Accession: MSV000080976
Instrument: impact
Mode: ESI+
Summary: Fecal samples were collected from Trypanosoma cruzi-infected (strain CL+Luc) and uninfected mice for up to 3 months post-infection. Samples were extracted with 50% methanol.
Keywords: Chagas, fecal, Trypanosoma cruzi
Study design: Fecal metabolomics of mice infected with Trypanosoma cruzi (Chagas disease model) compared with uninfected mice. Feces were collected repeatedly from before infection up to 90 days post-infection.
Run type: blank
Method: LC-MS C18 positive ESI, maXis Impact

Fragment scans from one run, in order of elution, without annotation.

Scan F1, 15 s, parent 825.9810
#1 825.877 ... 66
#2 825.967 ... 999

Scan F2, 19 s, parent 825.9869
#1 693.950 ... 749
#2 822.004 ... 999

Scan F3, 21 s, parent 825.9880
#1 822.016 ... 999

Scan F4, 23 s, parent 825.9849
#1 822.013 ... 999

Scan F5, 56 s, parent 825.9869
#1 822.021 ... 563
#2 823.025 ... 999

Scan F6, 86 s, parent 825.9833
#1 822.023 ... 999
#2 823.022 ... 883

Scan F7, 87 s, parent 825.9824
#1 822.021 ... 999

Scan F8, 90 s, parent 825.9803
#1 825.969 ... 999

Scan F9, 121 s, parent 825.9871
#1 823.027 ... 999

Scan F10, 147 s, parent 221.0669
#1 107.065 ... 271
#2 108.072 ... 748
#3 109.073 ... 40
#4 159.083 ... 77
#5 160.087 ... 34
#6 169.067 ... 80
#7 170.074 ... 86
#8 185.086 ... 635
#9 186.093 ... 999
#10 187.098 ... 100

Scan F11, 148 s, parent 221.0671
#1 81.064 ... 48
#2 107.065 ... 304
#3 108.073 ... 603
#4 109.076 ... 41
#5 159.084 ... 59
#6 169.067 ... 63
#7 170.074 ... 67
#8 185.086 ... 634
#9 186.094 ... 999
#10 187.100 ... 65

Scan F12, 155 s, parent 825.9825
#1 823.026 ... 999
